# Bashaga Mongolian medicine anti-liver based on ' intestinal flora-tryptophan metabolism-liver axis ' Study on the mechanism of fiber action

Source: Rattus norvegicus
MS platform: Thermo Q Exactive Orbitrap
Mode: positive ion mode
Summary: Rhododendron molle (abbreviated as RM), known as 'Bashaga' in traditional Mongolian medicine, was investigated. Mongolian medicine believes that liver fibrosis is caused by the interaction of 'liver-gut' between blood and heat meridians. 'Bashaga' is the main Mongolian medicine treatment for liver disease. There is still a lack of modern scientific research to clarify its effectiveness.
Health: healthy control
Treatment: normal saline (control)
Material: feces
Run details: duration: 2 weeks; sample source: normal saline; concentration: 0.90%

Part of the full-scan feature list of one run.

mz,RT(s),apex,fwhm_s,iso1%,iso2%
277.0010,85,1.5e6,19,-,-
281.0708,85,1.3e6,12,-,-
775.1358,85,1.2e6,8,-,-
235.0928,85,1.1e6,10,-,-
216.1234,85,1.1e6,17,-,-
234.1338,85,9.8e5,17,-,-
164.9848,85,9.7e5,6,-,-
265.0464,85,9.7e5,10,-,-
198.9692,85,9.0e5,17,-,-
221.1135,85,9.0e5,14,-,-
220.1183,85,8.9e5,21,-,-
367.0324,85,6.2e5,10,-,-
201.1601,85,5.3e5,19,-,-
457.0636,85,5.2e5,13,-,-
325.1606,85,4.5e5,10,-,-
232.9746,85,4.4e5,15,-,-
150.0764,85,4.3e5,15,-,-
161.0297,85,4.1e5,12,-,-
212.1033,85,2.9e5,25,-,-
397.0434,87,2.1e6,13,-,-
337.0219,87,1.9e6,13,-,-
342.1398,87,1.9e6,12,-,-
274.0923,87,1.9e6,10,-,-
362.0971,87,1.9e6,8,-,-
396.0353,87,1.8e6,13,-,-
244.0795,87,1.7e6,12,-,-
292.1029,87,1.3e6,8,-,-
203.1029,87,1.0e6,12,-,-
619.1160,87,1.0e6,6,-,-
456.0564,87,9.8e5,8,-,-
361.0783,87,8.7e5,15,48,-
205.0822,87,8.5e5,12,-,-
226.0825,87,8.5e5,6,-,-
248.1132,87,7.8e5,21,-,-
547.0959,87,7.3e5,8,-,-
262.1037,87,7.3e5,10,-,-
275.9932,87,7.3e5,21,-,-
109.0290,87,6.7e5,15,-,-
374.1561,87,5.9e5,10,-,-
411.0987,87,5.6e5,13,-,-
324.1292,87,5.4e5,12,-,-
218.1137,87,4.7e5,17,-,-
289.0008,87,4.5e5,15,-,-
258.0063,87,4.4e5,21,-,-
215.9956,87,4.3e5,19,-,-
209.0497,87,3.7e5,13,-,-
460.0388,87,3.1e5,15,-,-
126.0553,89,1.1e6,15,-,-
232.1183,89,1.1e6,13,-,-
532.1370,89,1.0e6,8,35,-
231.0978,89,8.1e5,15,-,-
355.0783,89,7.7e5,13,-,-
289.0920,89,7.7e5,13,-,-
303.1666,89,7.6e5,11,-,-
277.1398,89,6.4e5,25,-,-
187.0716,89,6.4e5,17,-,-
185.0924,89,6.3e5,11,-,-
254.1137,89,5.7e5,21,-,-
388.1822,89,5.2e5,13,-,-
391.1826,89,5.2e5,11,-,-
172.0720,89,5.2e5,21,-,-
232.0931,89,4.8e5,13,-,-
243.1343,89,4.5e5,17,-,-
174.0876,89,4.3e5,19,-,-
543.1347,89,4.0e5,13,-,-
113.0238,89,3.7e5,13,-,-
129.0550,89,3.7e5,27,-,-
217.0823,89,3.4e5,19,-,-
322.0223,89,3.3e5,25,-,-
438.0463,89,3.2e5,11,-,-
129.1026,89,3.1e5,15,-,-
305.0852,89,3.1e5,25,-,-
293.1347,89,2.9e5,25,-,-
240.1345,89,2.8e5,10,-,-
323.1451,89,2.4e5,21,-,-
157.0610,91,2.3e6,8,-,-
182.0563,91,2.3e6,8,-,-
451.1101,91,2.1e6,8,-,-
114.0667,91,2.0e6,19,-,-
522.2036,91,1.9e6,8,-,-
280.1394,91,1.9e6,11,14,-
149.1306,91,1.9e6,6,-,-
227.1141,91,1.8e6,8,-,-
255.1342,91,1.6e6,11,-,-
208.1546,91,1.5e6,11,-,-
188.0921,91,1.5e6,21,-,-
171.0767,91,1.5e6,8,-,-
233.1134,91,1.3e6,8,-,-
239.0811,91,1.3e6,8,-,-
285.1448,91,1.3e6,15,-,-
229.1298,91,1.2e6,11,-,-
245.1135,91,1.2e6,11,-,-
262.1288,91,1.1e6,9,-,-
487.1661,91,1.1e6,11,-,-
259.1404,91,1.1e6,11,-,-
330.1396,91,1.1e6,17,-,-
558.0878,91,1.1e6,11,-,-
184.0608,91,1.1e6,9,-,-
301.1509,91,1.1e6,11,-,-
322.1499,91,9.9e5,9,-,-
527.1589,91,9.8e5,13,-,-
143.0818,91,9.7e5,13,-,-
272.1720,91,9.4e5,9,-,-
187.1080,91,8.9e5,11,-,-
295.1027,91,8.4e5,19,-,-
216.0982,91,8.3e5,11,-,-
230.1139,91,8.3e5,21,-,-
142.0865,91,8.1e5,11,-,-
201.0873,91,7.6e5,17,-,-
321.1295,91,7.6e5,11,-,-
320.1454,91,7.4e5,8,-,-
197.0559,91,7.2e5,6,-,-
170.0815,91,7.2e5,9,-,-
101.0603,91,7.1e5,9,-,-
173.0924,91,7.0e5,21,-,-
131.1183,91,6.9e5,15,-,-
253.1296,91,6.6e5,13,-,-
204.1233,91,6.5e5,15,-,-
308.1272,91,6.5e5,9,-,-
259.0928,91,6.3e5,9,-,-
222.0545,91,6.3e5,6,-,-
315.1553,91,6.0e5,15,-,-
217.1187,91,5.9e5,19,-,-
205.1186,91,5.8e5,27,-,-
241.1298,91,5.4e5,8,-,-
260.1243,91,5.2e5,9,-,-
288.1444,91,4.9e5,11,-,-
186.0875,91,4.8e5,9,-,-
291.1190,91,4.8e5,13,-,-
191.1029,91,4.8e5,17,-,-
317.1458,91,4.8e5,21,-,-
384.1503,91,4.7e5,11,-,-
379.0328,91,4.7e5,21,-,-
413.0381,91,4.7e5,17,-,-
366.1399,91,4.6e5,11,-,-
383.0273,91,4.6e5,13,-,-
371.1819,91,4.5e5,9,-,-
172.1085,91,4.5e5,9,-,-
441.0531,91,4.4e5,13,-,-
200.0922,91,4.3e5,17,-,-
271.0464,91,4.2e5,21,-,-
171.1130,91,4.1e5,15,-,-
241.1188,91,4.1e5,19,-,-
351.1766,91,4.1e5,9,-,-
159.1132,91,3.9e5,9,-,-
345.1657,91,3.9e5,9,-,-
336.1659,91,3.8e5,6,-,-
301.1400,91,3.7e5,9,-,-
230.0961,91,3.6e5,6,-,-
247.1292,91,3.6e5,19,-,-
300.1294,91,3.5e5,21,-,-
244.0930,91,3.3e5,13,-,-
200.1284,91,3.2e5,11,-,-
259.1040,91,3.2e5,9,-,-
427.0765,91,3.1e5,13,-,-
605.1013,91,3.0e5,11,-,-
505.1767,91,2.9e5,11,-,-
158.0926,91,2.9e5,9,-,-
281.1246,91,2.7e5,9,-,-
319.1504,91,2.7e5,9,-,-
333.1406,91,2.4e5,11,-,-
123.0557,94,7.4e5,15,-,-
272.0655,94,6.5e5,11,-,-
439.0539,94,5.8e5,11,-,-
202.1077,94,4.6e5,25,-,-
172.0971,94,4.2e5,23,-,-
721.1472,94,3.6e5,11,-,-
363.1401,94,3.5e5,11,-,-
156.0658,94,3.0e5,21,-,-
172.9774,96,1.3e6,21,-,-
149.9613,96,4.6e5,21,-,-
104.9639,96,4.5e5,13,-,-
200.9847,96,2.3e5,11,-,-
173.9851,98,1.3e6,15,-,-
127.9797,98,7.0e5,13,-,-
145.9901,98,3.5e5,17,-,-
159.0133,98,2.8e5,9,-,-
437.1266,98,2.0e5,9,-,-
130.9821,100,2.1e5,21,-,-
144.9977,100,2.0e5,15,-,-
144.9826,102,3.5e5,26,-,-
162.9928,102,2.3e5,15,-,-
190.9879,102,1.9e5,15,-,-
115.9644,102,1.6e5,9,-,-
168.0138,102,1.5e5,13,-,-
277.1803,102,1.4e5,25,-,-
116.9664,105,2.0e5,9,-,-
161.0963,105,1.7e5,42,-,-
221.1539,105,1.2e5,23,-,-
217.0686,107,5.3e5,19,-,-
211.9409,107,1.4e5,23,-,-
143.9593,109,1.9e6,55,-,-
142.9622,109,1.8e6,57,5,-
157.9741,109,1.7e6,55,-,-
264.8732,109,1.6e6,19,-,-
140.9620,109,1.1e6,34,10,-
276.8971,109,1.1e6,21,-,-
146.9616,109,7.6e5,57,-,-
287.8892,109,7.6e5,19,-,-
145.9547,109,7.4e5,47,-,-
